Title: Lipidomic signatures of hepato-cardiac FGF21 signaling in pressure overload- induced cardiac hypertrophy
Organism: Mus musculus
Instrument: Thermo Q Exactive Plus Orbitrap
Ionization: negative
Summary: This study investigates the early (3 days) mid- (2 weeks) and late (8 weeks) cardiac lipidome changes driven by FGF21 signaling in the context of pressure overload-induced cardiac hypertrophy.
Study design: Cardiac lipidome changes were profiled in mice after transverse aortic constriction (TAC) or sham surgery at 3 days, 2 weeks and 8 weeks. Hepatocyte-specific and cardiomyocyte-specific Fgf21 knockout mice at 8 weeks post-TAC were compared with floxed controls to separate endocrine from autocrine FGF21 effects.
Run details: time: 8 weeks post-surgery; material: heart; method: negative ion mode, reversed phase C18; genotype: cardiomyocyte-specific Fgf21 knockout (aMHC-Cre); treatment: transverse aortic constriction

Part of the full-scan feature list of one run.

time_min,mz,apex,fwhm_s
8.83,537.0182,6.6e4,44
8.83,223.0193,6.5e4,6
8.85,980.5240,1.7e5,15
8.85,340.8600,6.6e4,12
8.87,898.5809,1.4e5,15
8.87,291.0075,9.6e4,54
8.87,786.5449,6.3e4,6
8.88,794.5717,1.0e5,11
8.88,865.4536,6.8e4,13
8.89,154.9730,8.0e4,15
8.89,385.0311,6.0e4,18
8.89,343.0032,5.8e4,8
8.90,342.8557,8.8e4,10
8.90,341.8578,8.3e4,9
8.90,533.0425,6.4e4,25
8.92,337.0298,7.7e4,55
8.92,321.0180,6.6e4,26
8.92,629.0254,6.0e4,32
8.93,178.8873,1.2e5,29
8.93,180.9884,9.5e4,43
8.93,305.0232,8.3e4,24
8.93,230.9881,7.6e4,13
8.93,212.9973,7.6e4,8
8.93,236.9953,7.5e4,41
8.93,509.0243,7.3e4,24
8.93,257.0051,6.9e4,37
8.93,547.0216,6.2e4,12
8.93,228.9054,6.0e4,6
8.95,265.0107,5.9e4,57
8.96,351.0091,9.0e4,55
8.96,166.0862,6.5e4,32
8.97,218.9880,1.0e5,34
8.99,178.8574,2.0e5,4
8.99,371.0151,7.4e4,27
9.01,176.8578,1.1e5,7
9.01,751.5490,6.0e4,12
9.01,541.0508,6.0e4,19
9.02,210.8478,1.5e5,4
9.02,835.5312,1.4e5,14
9.02,483.0089,6.9e4,57
9.02,264.9908,6.9e4,11
9.02,445.0320,6.7e4,38
9.02,319.0025,6.3e4,49
9.02,563.0339,6.0e4,13
9.02,539.0347,5.9e4,18
9.02,453.0184,5.8e4,9
9.02,493.0129,5.8e4,12
9.03,178.8577,3.3e5,6
9.03,730.6192,1.3e5,16
9.03,245.0042,8.7e4,35
9.03,431.0162,7.7e4,26
9.03,474.2864,7.3e4,16
9.03,401.0062,7.2e4,29
9.03,443.0161,6.9e4,17
9.03,608.5266,6.9e4,6
9.03,230.9880,6.8e4,10
9.03,363.0294,6.5e4,5
9.03,583.0399,6.4e4,194
9.03,519.0269,6.4e4,50
9.03,297.2438,5.9e4,39
9.05,174.8598,3.2e5,15
9.05,176.8582,1.9e5,9
9.05,206.8500,1.9e5,15
9.05,726.6457,1.0e5,18
9.05,463.0226,1.0e5,5
9.05,184.8576,8.6e4,13
9.05,477.0381,6.4e4,20
9.05,625.0500,6.4e4,42
9.05,579.0280,6.3e4,33
9.05,764.5520,6.3e4,6
9.05,513.0189,6.3e4,35
9.06,834.5281,2.2e5,15
9.06,545.0255,6.1e4,54
9.06,683.0347,6.0e4,13
9.08,762.5460,3.8e5,10
9.08,208.8483,9.5e4,14
9.08,303.2333,7.9e4,9
9.08,615.0463,5.9e4,48
9.09,914.4714,3.1e5,11
9.09,864.4708,2.1e5,8
9.09,179.8560,1.2e5,13
9.09,212.9973,7.3e4,13
9.09,755.0555,6.7e4,9
9.09,224.9954,6.2e4,24
9.09,293.1796,6.1e4,22
9.09,481.3328,6.0e4,25
9.10,801.5656,2.4e5,10
9.10,1027.8675,2.2e5,15
9.10,182.8555,1.8e5,14
9.10,349.0134,1.0e5,17
9.10,317.0062,8.3e4,22
9.10,381.0201,7.3e4,25
9.10,495.0288,7.0e4,31
9.10,659.0359,6.6e4,14
9.10,332.9986,5.9e4,27
9.11,882.4605,2.6e5,9
9.11,279.1716,1.1e5,64
9.11,413.0260,7.5e4,14
9.11,481.0130,6.6e4,35
9.11,810.5660,6.4e4,7
9.11,181.8561,6.3e4,16
9.11,573.0200,6.1e4,13
9.12,177.8589,3.7e5,14
9.12,210.8479,1.9e5,11
9.12,763.5498,1.8e5,10
9.12,234.9996,6.8e4,57
9.14,763.5698,2.1e5,19
9.14,209.8491,1.9e5,16
9.14,214.8458,1.3e5,15
9.14,214.8507,1.3e5,14
9.14,802.5691,1.3e5,9
9.14,211.8493,1.2e5,14
9.14,212.8450,9.1e4,13
9.14,559.0412,6.9e4,48
9.14,691.0424,6.0e4,21
9.14,409.0139,5.9e4,7
9.14,182.8605,2.4e5,15
9.14,180.8549,1.2e5,16
9.14,609.0386,6.0e4,21
9.16,179.8591,2.3e5,15
9.16,176.8583,1.8e5,5
9.16,209.8799,7.2e4,21
9.17,212.8486,3.2e5,15
9.17,892.4815,2.3e5,9
9.17,211.8462,7.3e4,12
9.17,970.4370,7.2e4,5
9.17,579.0280,7.0e4,49
9.17,968.4359,6.4e4,5
9.17,709.6478,6.4e4,16
9.19,304.8661,8.5e4,22
9.19,764.5729,7.4e4,15
9.22,584.5266,2.2e5,8
9.22,941.4852,1.4e5,8
9.22,940.4867,5.9e4,9
9.25,245.8244,2.6e5,20
9.25,242.8233,2.5e5,19
9.25,330.8576,1.8e5,21
9.25,820.5866,1.2e5,8
9.25,212.9974,7.5e4,19
9.25,247.8238,7.1e4,18
9.25,794.5835,7.1e4,9
9.25,162.9976,6.5e4,25
9.25,209.0034,6.3e4,16
9.26,201.8582,3.0e5,16
9.26,333.8568,2.4e5,18
9.26,258.9009,1.8e5,17
9.26,455.0144,6.1e4,26
9.28,818.5723,7.7e4,8
9.29,334.8557,2.5e5,16
9.29,793.5803,1.9e5,10
9.29,806.5627,1.7e5,10
9.29,840.6137,1.3e5,13
9.29,338.8582,1.2e5,20
9.30,158.8919,3.0e5,24
9.30,868.6088,2.4e5,12
9.30,198.8636,1.6e5,16
9.30,332.8561,1.1e5,21
9.30,770.5723,8.9e4,12
9.30,215.8454,7.5e4,9
9.30,264.9909,6.2e4,15
9.30,401.0060,5.9e4,19
9.32,199.8503,3.7e5,11
9.32,245.8947,3.0e5,8
9.32,248.8257,2.5e5,16
9.32,198.9035,2.2e5,7
9.32,335.8568,1.6e5,15
9.32,243.9059,1.5e5,9
9.32,183.9162,1.3e5,10
9.32,178.8577,1.1e5,8
9.32,359.8463,9.8e4,8
9.32,212.9102,9.7e4,16
9.32,227.9067,9.7e4,8
9.32,228.9054,8.7e4,10
9.32,202.8564,7.2e4,16
9.32,171.8843,6.8e4,8
9.32,240.9113,5.8e4,12
9.33,336.8564,3.7e5,18
9.33,216.8532,1.1e5,14
9.33,217.8777,9.2e4,9
9.33,230.9313,8.2e4,17
9.33,341.0042,8.2e4,22
9.33,234.9292,7.7e4,20
9.33,182.9184,7.3e4,8
9.33,166.0862,6.1e4,20
9.33,274.8962,5.8e4,6
9.34,200.9393,1.7e5,22
9.34,236.9300,1.0e5,18
9.34,342.8557,8.9e4,13
9.34,850.5614,7.5e4,23
9.35,180.9724,8.0e4,11
9.36,175.8877,7.9e4,23
9.36,162.8873,5.9e4,20
9.37,834.6033,6.2e4,13
9.38,172.0968,4.0e5,64
9.38,161.8883,6.9e4,22
9.41,712.5297,2.1e5,10
9.41,810.5283,8.0e4,11
9.42,844.5953,9.8e4,38
9.42,164.8880,9.2e4,21
9.44,892.4709,1.5e5,16
